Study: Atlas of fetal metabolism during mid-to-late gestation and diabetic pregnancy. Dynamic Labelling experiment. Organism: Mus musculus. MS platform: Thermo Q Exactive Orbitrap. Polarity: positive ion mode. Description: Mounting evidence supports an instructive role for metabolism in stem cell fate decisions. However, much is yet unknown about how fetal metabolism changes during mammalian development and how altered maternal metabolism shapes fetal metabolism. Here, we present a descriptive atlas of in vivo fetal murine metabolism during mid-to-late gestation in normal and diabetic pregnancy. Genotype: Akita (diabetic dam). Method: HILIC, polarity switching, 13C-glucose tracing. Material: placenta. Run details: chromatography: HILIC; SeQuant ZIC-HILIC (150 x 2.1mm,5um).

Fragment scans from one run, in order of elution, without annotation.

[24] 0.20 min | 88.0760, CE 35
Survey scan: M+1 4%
dominant [60-100%]: 88.0761
major [25-60%]: 70.0657
trace [0-5%]: 50.9400, 55.0004, 81.0552

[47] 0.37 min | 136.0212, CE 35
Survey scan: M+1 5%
dominant [60-100%]: 136.0214
trace [0-5%]: 58.5931, 84.6546

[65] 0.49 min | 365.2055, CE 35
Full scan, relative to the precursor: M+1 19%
dominant [60-100%]: 193.1333
minor [5-25%]: 70.3717, 83.5356, 84.2787, 91.2277, 125.5548
trace [0-5%]: 52.2501, 52.4642, 57.7942, 89.4340

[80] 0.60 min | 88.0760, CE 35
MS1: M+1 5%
dominant [60-100%]: 88.0761
minor [5-25%]: 70.0657

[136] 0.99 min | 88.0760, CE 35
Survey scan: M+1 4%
dominant [60-100%]: 88.0761
major [25-60%]: 70.0657
trace [0-5%]: 50.8999, 55.0291

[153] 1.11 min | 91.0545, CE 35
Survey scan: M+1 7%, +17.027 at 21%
dominant [60-100%]: 91.0546
minor [5-25%]: 65.0393
trace [0-5%]: 55.4045, 55.6950, 70.9106, 73.2464, 85.4956

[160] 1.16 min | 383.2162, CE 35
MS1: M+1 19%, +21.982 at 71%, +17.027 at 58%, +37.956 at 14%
dominant [60-100%]: 193.1333
minor [5-25%]: 145.0861, 165.1380, 313.1763

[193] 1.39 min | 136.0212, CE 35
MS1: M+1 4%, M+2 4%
dominant [60-100%]: 136.0214
trace [0-5%]: 54.0283, 62.9907, 88.0760

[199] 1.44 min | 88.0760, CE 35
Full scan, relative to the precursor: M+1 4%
dominant [60-100%]: 88.0761
major [25-60%]: 70.0657
trace [0-5%]: 64.8966

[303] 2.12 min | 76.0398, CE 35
dominant [60-100%]: 58.9958, 73.4125, 76.0400
major [25-60%]: 55.2887

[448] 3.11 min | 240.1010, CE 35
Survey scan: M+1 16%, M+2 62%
dominant [60-100%]: 240.1015
trace [0-5%]: 196.1114

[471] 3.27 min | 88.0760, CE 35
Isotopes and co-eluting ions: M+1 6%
dominant [60-100%]: 72.0814
minor [5-25%]: 70.0658
trace [0-5%]: 58.0678, 69.7553

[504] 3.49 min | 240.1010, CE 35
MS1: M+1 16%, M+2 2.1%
dominant [60-100%]: 240.1015
trace [0-5%]: 64.0673, 162.8727, 194.1371

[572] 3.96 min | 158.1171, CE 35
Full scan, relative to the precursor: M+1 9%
dominant [60-100%]: 158.1173
trace [0-5%]: 158.0901, 158.1446

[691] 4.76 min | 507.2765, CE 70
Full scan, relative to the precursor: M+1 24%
dominant [60-100%]: 156.0417
minor [5-25%]: 74.0971, 130.0624, 454.2776
trace [0-5%]: 77.0396, 326.8257

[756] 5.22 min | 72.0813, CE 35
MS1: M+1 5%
dominant [60-100%]: 72.0813
minor [5-25%]: 57.0580
trace [0-5%]: 56.0502

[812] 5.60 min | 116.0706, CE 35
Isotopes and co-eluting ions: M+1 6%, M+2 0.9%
dominant [60-100%]: 70.0657
major [25-60%]: 116.0706

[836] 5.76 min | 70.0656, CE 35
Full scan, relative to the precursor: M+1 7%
dominant [60-100%]: 70.0656
trace [0-5%]: 68.0501

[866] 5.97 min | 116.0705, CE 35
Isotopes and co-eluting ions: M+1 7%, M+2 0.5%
dominant [60-100%]: 70.0657
major [25-60%]: 116.0706

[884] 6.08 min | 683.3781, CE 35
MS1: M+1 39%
dominant [60-100%]: 200.0681
minor [5-25%]: 140.9948, 176.8755
trace [0-5%]: 186.0170, 352.6588, 601.3817

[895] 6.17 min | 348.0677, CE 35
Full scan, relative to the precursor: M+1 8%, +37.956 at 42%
dominant [60-100%]: 115.9779, 221.7554, 240.0988, 240.1274

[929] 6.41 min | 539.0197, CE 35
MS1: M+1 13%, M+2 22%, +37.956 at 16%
dominant [60-100%]: 163.9775

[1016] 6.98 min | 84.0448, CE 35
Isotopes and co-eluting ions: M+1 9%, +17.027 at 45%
dominant [60-100%]: 84.0448
minor [5-25%]: 56.0502
trace [0-5%]: 53.0030

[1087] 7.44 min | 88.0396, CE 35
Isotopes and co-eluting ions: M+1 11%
dominant [60-100%]: 72.0813
trace [0-5%]: 70.0658, 72.0449, 76.1014, 79.0075

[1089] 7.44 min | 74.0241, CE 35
dominant [60-100%]: 58.0659, 58.9956, 63.6195

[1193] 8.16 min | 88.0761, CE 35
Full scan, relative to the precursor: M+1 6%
dominant [60-100%]: 72.0813
trace [0-5%]: 52.6181, 52.6931, 73.3090, 76.8406, 78.0165

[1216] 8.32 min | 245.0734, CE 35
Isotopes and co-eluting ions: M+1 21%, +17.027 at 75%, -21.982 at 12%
dominant [60-100%]: 245.0736
minor [5-25%]: 99.0338, 112.0440, 142.0321

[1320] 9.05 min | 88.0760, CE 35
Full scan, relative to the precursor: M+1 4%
dominant [60-100%]: 72.0813
minor [5-25%]: 70.0660
trace [0-5%]: 51.0429, 52.9902

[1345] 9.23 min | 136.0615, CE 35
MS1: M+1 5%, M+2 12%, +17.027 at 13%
dominant [60-100%]: 136.0616
trace [0-5%]: 119.0351

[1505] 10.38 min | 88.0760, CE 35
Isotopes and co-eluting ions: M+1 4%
dominant [60-100%]: 88.0761
minor [5-25%]: 70.0657
trace [0-5%]: 56.0193, 68.0501

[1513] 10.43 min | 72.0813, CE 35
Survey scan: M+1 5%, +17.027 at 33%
dominant [60-100%]: 72.0813
trace [0-5%]: 54.0806

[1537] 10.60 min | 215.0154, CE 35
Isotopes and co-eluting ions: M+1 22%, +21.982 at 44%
dominant [60-100%]: 215.0163
major [25-60%]: 56.0112, 87.1094

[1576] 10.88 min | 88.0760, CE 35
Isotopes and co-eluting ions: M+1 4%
dominant [60-100%]: 88.0760
major [25-60%]: 70.0657
trace [0-5%]: 61.6510

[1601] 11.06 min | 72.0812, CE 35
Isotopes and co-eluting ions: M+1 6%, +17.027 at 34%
dominant [60-100%]: 72.0813
trace [0-5%]: 72.0448

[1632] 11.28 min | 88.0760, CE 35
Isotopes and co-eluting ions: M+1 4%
dominant [60-100%]: 88.0760
major [25-60%]: 70.0657

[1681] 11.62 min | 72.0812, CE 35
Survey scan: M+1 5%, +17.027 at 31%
dominant [60-100%]: 72.0813
trace [0-5%]: 57.0193

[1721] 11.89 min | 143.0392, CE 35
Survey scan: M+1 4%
dominant [60-100%]: 120.0236, 143.0395
minor [5-25%]: 97.0082, 102.0129
trace [0-5%]: 88.9806

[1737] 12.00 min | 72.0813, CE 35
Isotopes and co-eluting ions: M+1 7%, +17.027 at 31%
dominant [60-100%]: 72.0813
trace [0-5%]: 72.0449

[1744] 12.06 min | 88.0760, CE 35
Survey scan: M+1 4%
dominant [60-100%]: 88.0761
major [25-60%]: 70.0657

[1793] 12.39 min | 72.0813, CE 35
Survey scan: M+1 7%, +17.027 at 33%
dominant [60-100%]: 72.0813
trace [0-5%]: 72.0449

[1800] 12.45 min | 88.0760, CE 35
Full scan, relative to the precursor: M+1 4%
dominant [60-100%]: 88.0760
minor [5-25%]: 70.0657
trace [0-5%]: 75.9738

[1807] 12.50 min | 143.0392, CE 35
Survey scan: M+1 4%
dominant [60-100%]: 120.0236, 143.0395
minor [5-25%]: 97.0078, 102.0133
trace [0-5%]: 78.9976, 84.0811, 97.1016

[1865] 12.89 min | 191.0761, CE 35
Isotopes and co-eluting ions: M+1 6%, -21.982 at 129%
dominant [60-100%]: 191.0764
minor [5-25%]: 84.0812, 130.0861
trace [0-5%]: 99.8563, 163.0576

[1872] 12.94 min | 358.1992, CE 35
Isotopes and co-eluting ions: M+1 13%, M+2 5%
dominant [60-100%]: 212.0947
trace [0-5%]: 191.0768

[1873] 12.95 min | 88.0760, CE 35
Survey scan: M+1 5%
dominant [60-100%]: 88.0760
major [25-60%]: 70.0656
trace [0-5%]: 81.5113

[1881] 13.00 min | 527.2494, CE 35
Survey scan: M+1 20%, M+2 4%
dominant [60-100%]: 191.0765
trace [0-5%]: 232.1039

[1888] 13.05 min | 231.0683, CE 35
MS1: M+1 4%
dominant [60-100%]: 62.9823
major [25-60%]: 191.0762
minor [5-25%]: 221.1809, 231.0698
trace [0-5%]: 74.0848, 89.8707, 110.9490

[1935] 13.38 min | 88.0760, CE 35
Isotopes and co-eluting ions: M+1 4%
dominant [60-100%]: 88.0760
minor [5-25%]: 70.0657

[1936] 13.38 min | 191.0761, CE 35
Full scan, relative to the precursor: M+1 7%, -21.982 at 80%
dominant [60-100%]: 191.0762
minor [5-25%]: 84.0812, 90.8762, 130.0862, 163.0581

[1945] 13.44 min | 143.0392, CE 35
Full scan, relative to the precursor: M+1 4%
dominant [60-100%]: 120.0235, 143.0393
minor [5-25%]: 97.0078
trace [0-5%]: 78.9976, 102.0134

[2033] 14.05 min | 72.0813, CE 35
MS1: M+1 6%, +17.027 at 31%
dominant [60-100%]: 72.0813
trace [0-5%]: 57.0581

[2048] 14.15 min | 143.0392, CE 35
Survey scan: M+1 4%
dominant [60-100%]: 120.0236, 143.0394
minor [5-25%]: 97.0079, 102.0133
trace [0-5%]: 70.9130

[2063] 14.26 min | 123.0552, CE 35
dominant [60-100%]: 123.0552
major [25-60%]: 81.0704

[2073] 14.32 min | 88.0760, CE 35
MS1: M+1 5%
dominant [60-100%]: 88.0761
minor [5-25%]: 70.0657
trace [0-5%]: 54.9978, 73.2082

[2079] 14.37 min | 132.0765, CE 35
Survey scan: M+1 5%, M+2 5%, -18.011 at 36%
dominant [60-100%]: 90.0552, 132.0762
minor [5-25%]: 94.8006, 102.6195

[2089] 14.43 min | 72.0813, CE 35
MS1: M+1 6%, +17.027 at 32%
dominant [60-100%]: 72.0813
trace [0-5%]: 72.0450

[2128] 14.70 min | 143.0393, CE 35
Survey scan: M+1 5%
dominant [60-100%]: 120.0236
major [25-60%]: 143.0393
minor [5-25%]: 97.0076, 102.0133
trace [0-5%]: 78.9976, 122.0285

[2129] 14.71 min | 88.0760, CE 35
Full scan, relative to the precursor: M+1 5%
dominant [60-100%]: 88.0760
minor [5-25%]: 70.0657
trace [0-5%]: 53.9523

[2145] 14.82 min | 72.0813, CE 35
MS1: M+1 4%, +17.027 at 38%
dominant [60-100%]: 72.0813
trace [0-5%]: 72.0448

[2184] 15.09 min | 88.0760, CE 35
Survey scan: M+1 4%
dominant [60-100%]: 88.0761
minor [5-25%]: 70.0657
trace [0-5%]: 62.5391, 63.4959

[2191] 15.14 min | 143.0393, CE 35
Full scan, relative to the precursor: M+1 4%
dominant [60-100%]: 120.0236, 143.0394
minor [5-25%]: 97.0079, 102.0133
trace [0-5%]: 78.9973

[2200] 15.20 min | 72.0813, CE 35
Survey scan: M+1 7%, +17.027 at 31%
dominant [60-100%]: 72.0813
trace [0-5%]: 72.0450

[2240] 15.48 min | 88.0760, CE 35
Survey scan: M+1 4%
dominant [60-100%]: 88.0761
minor [5-25%]: 70.0657
trace [0-5%]: 60.9366

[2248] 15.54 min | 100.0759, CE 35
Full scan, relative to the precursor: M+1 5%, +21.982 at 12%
dominant [60-100%]: 100.0759
minor [5-25%]: 83.0861
trace [0-5%]: 70.8967, 72.0450, 92.8742

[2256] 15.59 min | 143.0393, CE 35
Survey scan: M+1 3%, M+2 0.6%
dominant [60-100%]: 120.0235
major [25-60%]: 143.0394
minor [5-25%]: 97.0079, 102.0128
trace [0-5%]: 78.9976

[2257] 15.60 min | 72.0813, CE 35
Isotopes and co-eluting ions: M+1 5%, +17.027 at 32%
dominant [60-100%]: 72.0813
trace [0-5%]: 72.0449

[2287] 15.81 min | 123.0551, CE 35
dominant [60-100%]: 123.0554
major [25-60%]: 81.0705

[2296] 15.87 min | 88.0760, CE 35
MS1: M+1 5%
dominant [60-100%]: 88.0761
major [25-60%]: 70.0657

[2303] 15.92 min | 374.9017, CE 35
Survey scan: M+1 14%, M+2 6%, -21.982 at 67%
dominant [60-100%]: 338.8825
major [25-60%]: 59.2946, 72.2626, 86.0789, 89.2322, 93.6004

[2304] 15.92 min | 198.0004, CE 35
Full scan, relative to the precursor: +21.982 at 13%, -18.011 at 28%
dominant [60-100%]: 174.9848, 198.0007
minor [5-25%]: 179.9902, 191.0673

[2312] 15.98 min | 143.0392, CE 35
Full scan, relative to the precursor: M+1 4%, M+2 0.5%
dominant [60-100%]: 120.0236
major [25-60%]: 143.0393
minor [5-25%]: 97.0079, 102.0130
trace [0-5%]: 78.9973

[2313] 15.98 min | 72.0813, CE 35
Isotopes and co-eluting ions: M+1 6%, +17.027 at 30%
dominant [60-100%]: 72.0813
trace [0-5%]: 72.0449

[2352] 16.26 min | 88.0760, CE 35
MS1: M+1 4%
dominant [60-100%]: 88.0760
major [25-60%]: 70.0656

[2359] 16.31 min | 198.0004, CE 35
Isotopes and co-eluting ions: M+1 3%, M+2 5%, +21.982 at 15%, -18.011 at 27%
dominant [60-100%]: 174.9845, 198.0007
minor [5-25%]: 75.9662, 152.1074, 175.9848
trace [0-5%]: 55.9129

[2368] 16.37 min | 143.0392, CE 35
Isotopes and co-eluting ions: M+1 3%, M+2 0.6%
dominant [60-100%]: 120.0235
major [25-60%]: 143.0393
minor [5-25%]: 97.0078, 102.0128

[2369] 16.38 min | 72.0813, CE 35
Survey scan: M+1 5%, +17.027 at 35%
dominant [60-100%]: 72.0813
trace [0-5%]: 72.0448

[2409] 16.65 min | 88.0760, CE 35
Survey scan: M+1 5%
dominant [60-100%]: 88.0760
minor [5-25%]: 70.0657

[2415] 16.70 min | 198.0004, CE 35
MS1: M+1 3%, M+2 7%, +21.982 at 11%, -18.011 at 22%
dominant [60-100%]: 174.9847, 198.0005
minor [5-25%]: 73.0261, 88.0360, 103.0245, 152.1070, 156.9743
trace [0-5%]: 74.9848

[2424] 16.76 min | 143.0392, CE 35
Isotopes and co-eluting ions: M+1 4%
dominant [60-100%]: 120.0236
major [25-60%]: 143.0393
minor [5-25%]: 97.0078, 102.0131
trace [0-5%]: 78.9975

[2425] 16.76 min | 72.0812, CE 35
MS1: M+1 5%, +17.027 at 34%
dominant [60-100%]: 72.0813
minor [5-25%]: 72.0449

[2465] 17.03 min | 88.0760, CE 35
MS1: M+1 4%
dominant [60-100%]: 88.0760
major [25-60%]: 70.0656

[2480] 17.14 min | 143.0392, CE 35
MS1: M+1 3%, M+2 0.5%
dominant [60-100%]: 120.0236
major [25-60%]: 143.0393
minor [5-25%]: 97.0078, 102.0130
trace [0-5%]: 78.9974

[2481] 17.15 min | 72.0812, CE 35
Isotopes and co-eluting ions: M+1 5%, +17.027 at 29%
dominant [60-100%]: 72.0813
trace [0-5%]: 72.0449

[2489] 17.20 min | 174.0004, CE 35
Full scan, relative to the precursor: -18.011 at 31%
dominant [60-100%]: 174.0013
major [25-60%]: 76.9737, 96.9347, 108.9931

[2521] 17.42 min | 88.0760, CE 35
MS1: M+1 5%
dominant [60-100%]: 88.0761
major [25-60%]: 70.0657

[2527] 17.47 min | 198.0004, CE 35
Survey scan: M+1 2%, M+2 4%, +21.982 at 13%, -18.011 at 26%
dominant [60-100%]: 174.9847, 198.0006
minor [5-25%]: 152.1067
trace [0-5%]: 175.9848

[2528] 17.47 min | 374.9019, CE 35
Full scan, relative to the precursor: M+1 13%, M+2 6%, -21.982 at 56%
dominant [60-100%]: 128.1347, 283.8251, 338.8843
major [25-60%]: 102.0604

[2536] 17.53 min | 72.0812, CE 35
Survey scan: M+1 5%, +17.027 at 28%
dominant [60-100%]: 72.0813
trace [0-5%]: 72.0449

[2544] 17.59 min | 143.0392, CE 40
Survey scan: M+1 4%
dominant [60-100%]: 120.0236
major [25-60%]: 143.0393
minor [5-25%]: 97.0079, 102.0131
trace [0-5%]: 78.9975

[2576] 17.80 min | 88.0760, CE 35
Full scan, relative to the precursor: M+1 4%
dominant [60-100%]: 88.0760
major [25-60%]: 70.0657

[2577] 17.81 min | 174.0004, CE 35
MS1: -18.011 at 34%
dominant [60-100%]: 174.0010
major [25-60%]: 71.6099, 100.8774, 106.6763, 125.1970, 143.9274, 167.6840
minor [5-25%]: 61.6992

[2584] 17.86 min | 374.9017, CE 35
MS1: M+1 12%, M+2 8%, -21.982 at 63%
dominant [60-100%]: 338.8825
major [25-60%]: 69.0364, 69.0836, 108.9584, 301.1639

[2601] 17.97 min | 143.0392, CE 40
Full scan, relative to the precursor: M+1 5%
dominant [60-100%]: 120.0235
major [25-60%]: 97.0078, 143.0393
minor [5-25%]: 102.0130
trace [0-5%]: 78.9974

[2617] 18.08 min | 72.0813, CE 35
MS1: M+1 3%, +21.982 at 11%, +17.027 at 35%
dominant [60-100%]: 72.0813
minor [5-25%]: 72.0449

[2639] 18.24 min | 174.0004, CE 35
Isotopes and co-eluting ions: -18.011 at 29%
dominant [60-100%]: 174.0007
major [25-60%]: 133.9584, 148.0125
minor [5-25%]: 108.9445

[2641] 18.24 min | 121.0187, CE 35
dominant [60-100%]: 81.0704
major [25-60%]: 66.3636, 66.6065, 90.4536, 95.0861, 95.5421, 110.2236

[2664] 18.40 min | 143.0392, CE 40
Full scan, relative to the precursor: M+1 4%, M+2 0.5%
dominant [60-100%]: 120.0236, 143.0394
major [25-60%]: 97.0079
minor [5-25%]: 102.0129
trace [0-5%]: 78.9974

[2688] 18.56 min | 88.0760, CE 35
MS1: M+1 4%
dominant [60-100%]: 88.0760
minor [5-25%]: 70.0657
trace [0-5%]: 75.9035

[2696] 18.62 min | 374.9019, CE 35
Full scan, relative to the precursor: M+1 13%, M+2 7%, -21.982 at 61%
dominant [60-100%]: 338.8813
major [25-60%]: 62.0710, 168.1133, 184.1474, 310.7835

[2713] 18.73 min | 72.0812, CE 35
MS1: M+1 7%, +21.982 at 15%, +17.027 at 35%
dominant [60-100%]: 72.0813
minor [5-25%]: 72.0449
